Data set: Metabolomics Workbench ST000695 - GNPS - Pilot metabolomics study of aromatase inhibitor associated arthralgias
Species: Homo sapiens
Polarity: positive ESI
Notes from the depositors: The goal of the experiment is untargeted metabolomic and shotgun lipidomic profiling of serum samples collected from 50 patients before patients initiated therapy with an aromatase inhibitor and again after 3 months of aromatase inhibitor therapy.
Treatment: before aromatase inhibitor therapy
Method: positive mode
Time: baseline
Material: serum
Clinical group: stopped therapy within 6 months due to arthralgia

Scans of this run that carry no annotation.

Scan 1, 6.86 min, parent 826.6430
Product m/z;Rel. Int.
184.073;1576
768.589;9999
826.641;3242

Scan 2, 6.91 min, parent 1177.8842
Product m/z;Rel. Int.
184.072;793
760.582;9999
761.587;4909
762.592;446
784.571;244
799.605;200
810.592;306
834.599;4875
835.602;2800
1177.872;760

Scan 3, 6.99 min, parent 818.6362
Product m/z;Rel. Int.
184.073;3121
677.550;205
760.583;9999
810.600;2602

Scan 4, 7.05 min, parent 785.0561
Product m/z;Rel. Int.
125.000;285
184.074;9999
185.076;452
760.576;387
761.589;358
766.633;384
782.566;563

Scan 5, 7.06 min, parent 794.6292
Product m/z;Rel. Int.
184.074;9999
653.547;2014
760.584;714
761.590;488
784.586;411
785.586;374
786.601;7483
787.606;433
792.051;253

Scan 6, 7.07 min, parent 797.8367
Product m/z;Rel. Int.
184.073;9721
185.077;1203
603.539;366
625.516;1038
749.506;1441
786.600;9999
787.604;1512
788.610;1172
789.606;912
790.615;556

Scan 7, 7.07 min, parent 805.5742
Product m/z;Rel. Int.
184.073;616
362.176;81
443.262;63
502.327;1097
504.309;149
506.285;64
506.362;621
521.302;155
603.528;379
622.496;53
663.440;587
664.259;84
665.448;124
746.491;116
746.549;135
760.576;205
765.474;325
782.589;146
783.560;95
783.587;139
786.607;1418
787.597;155
788.620;87
789.589;60
789.611;60
790.614;99
802.998;132
805.575;9999

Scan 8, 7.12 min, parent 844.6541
Product m/z;Rel. Int.
184.073;1086
786.598;9999
844.651;1493

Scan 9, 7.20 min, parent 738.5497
Product m/z;Rel. Int.
93.071;83
184.079;62
203.188;84
269.223;71
280.294;160
293.283;136
361.271;3020
378.276;1706
452.307;77
484.287;295
500.394;81
574.523;109
597.527;1478
661.462;94
679.487;71
720.533;195
736.202;99
738.542;9999

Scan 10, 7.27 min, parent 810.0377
Product m/z;Rel. Int.
125.000;218
184.073;9999
185.075;431
626.517;607
750.517;960
786.602;892
787.604;2219
788.607;2043
789.613;984
790.620;311
791.641;329

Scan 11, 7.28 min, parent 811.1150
Product m/z;Rel. Int.
125.000;299
184.073;9999
651.529;201
749.512;224
775.527;243
786.599;1477
787.608;1060
808.584;1464
809.583;1151

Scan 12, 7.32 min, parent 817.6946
Product m/z;Rel. Int.
184.073;3550
185.077;216
186.077;244
758.522;440
759.633;9999
